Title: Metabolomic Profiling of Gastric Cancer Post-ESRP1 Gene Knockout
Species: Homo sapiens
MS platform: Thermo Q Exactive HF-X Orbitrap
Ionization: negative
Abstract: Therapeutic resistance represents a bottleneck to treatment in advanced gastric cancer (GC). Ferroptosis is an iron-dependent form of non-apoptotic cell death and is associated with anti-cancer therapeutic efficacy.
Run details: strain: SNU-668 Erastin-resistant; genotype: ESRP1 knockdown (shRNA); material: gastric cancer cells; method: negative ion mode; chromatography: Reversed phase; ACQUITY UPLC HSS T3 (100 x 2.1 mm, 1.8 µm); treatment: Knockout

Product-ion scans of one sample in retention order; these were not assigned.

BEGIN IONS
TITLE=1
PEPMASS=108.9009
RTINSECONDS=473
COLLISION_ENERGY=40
108.9006 999
80.1517 780
77.3749 770
72.4651 848
END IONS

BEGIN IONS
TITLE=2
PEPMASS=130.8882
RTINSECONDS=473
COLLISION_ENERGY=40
130.8882 999
115.9198 7
102.9877 37
END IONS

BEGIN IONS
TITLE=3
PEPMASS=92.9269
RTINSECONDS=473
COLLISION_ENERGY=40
92.9268 999
85.3196 65
END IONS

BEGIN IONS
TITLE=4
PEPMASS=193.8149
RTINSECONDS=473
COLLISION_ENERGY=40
193.8148 45
160.8905 15
160.8413 999
158.8458 101
END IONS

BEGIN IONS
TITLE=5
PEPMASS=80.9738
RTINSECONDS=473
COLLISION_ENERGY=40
77.9258 999
END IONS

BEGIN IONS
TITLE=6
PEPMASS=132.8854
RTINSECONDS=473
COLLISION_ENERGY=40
132.8854 999
115.9197 48
99.9241 24
92.0239 38
END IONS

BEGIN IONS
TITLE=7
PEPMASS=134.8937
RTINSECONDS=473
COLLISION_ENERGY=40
134.8934 999
99.9247 49
92.0246 85
61.9878 23
51.0063 23
END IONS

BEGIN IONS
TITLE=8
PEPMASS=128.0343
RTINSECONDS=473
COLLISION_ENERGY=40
128.0348 999
92.7252 149
81.5405 181
67.6803 156
62.1740 165
END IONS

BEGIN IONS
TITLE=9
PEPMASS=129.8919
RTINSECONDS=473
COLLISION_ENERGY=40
129.8922 999
102.9878 470
61.9868 72
END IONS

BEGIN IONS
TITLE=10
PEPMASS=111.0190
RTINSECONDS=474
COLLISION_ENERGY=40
111.0194 999
71.9256 148
END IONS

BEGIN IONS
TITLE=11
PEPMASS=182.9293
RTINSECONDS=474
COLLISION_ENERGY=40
182.9293 460
148.9674 14
146.9688 48
145.8614 12
94.9156 25
78.9170 12
61.9873 999
END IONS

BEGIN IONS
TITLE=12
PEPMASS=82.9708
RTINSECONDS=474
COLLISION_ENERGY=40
80.0765 999
80.0659 741
68.9487 952
68.0286 849
57.9460 898
END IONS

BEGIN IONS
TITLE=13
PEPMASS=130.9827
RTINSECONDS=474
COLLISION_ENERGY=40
102.9876 999
END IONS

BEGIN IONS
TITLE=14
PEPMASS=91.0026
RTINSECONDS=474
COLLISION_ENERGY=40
88.9489 797
88.9071 746
84.9971 917
64.0418 999
END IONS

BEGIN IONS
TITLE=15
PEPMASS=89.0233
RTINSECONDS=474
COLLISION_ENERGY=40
89.0233 999
87.0077 22
71.0127 29
END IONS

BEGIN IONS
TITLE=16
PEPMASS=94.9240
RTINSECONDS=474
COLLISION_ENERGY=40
94.9238 779
79.9561 289
78.9580 999
END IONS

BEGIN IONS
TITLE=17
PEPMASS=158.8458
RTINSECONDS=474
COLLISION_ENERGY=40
158.8455 162
141.8674 36
132.9804 53
131.9839 138
130.9827 999
127.8695 51
115.9890 27
115.9197 24
114.9876 171
104.9854 17
103.9888 39
102.9876 308
100.9328 28
88.9910 15
87.9936 17
86.9928 190
70.9977 110
61.9872 112
END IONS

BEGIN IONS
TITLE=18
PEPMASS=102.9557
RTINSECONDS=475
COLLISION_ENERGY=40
92.9586 999
74.9921 777
71.2129 632
52.6401 663
END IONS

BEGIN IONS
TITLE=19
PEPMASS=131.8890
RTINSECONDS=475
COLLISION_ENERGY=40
131.8888 999
115.9191 106
91.7649 56
59.2626 61
END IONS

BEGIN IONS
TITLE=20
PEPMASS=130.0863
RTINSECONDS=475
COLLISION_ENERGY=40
130.0865 999
102.9883 438
END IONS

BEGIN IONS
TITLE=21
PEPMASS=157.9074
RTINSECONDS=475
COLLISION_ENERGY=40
157.9076 380
141.8669 26
131.9837 69
130.9826 999
130.8968 14
127.8687 33
125.8723 94
122.8931 21
115.9900 14
115.9193 32
114.9877 202
103.9882 13
102.9876 316
100.9326 27
87.9935 11
86.9926 186
70.9979 111
61.9872 481
END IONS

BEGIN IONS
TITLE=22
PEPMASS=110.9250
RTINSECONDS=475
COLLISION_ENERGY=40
110.9248 999
61.3962 65
54.1643 53
53.3348 59
END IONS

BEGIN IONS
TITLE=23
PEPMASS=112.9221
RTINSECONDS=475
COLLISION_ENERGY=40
112.9221 999
102.9881 85
END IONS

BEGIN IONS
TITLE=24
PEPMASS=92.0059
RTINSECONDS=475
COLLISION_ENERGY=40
52.8517 999
END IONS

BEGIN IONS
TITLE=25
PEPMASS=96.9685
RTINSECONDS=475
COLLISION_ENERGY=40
79.9560 357
78.9579 999
64.9220 57
END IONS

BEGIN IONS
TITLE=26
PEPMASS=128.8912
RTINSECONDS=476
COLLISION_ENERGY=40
128.8913 999
102.9869 12
87.0435 8
END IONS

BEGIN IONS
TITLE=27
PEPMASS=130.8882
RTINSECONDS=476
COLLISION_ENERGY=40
130.8883 999
102.9875 27
80.0616 7
69.0081 6
END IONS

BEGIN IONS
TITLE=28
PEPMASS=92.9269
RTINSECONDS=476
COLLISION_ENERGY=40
92.9271 999
80.1889 53
79.9555 52
60.7733 53
51.8119 48
END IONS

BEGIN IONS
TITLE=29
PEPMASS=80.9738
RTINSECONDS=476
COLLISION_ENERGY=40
55.6000 999
END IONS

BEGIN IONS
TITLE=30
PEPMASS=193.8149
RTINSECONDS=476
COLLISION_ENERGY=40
193.8151 44
160.8414 999
158.8458 102
END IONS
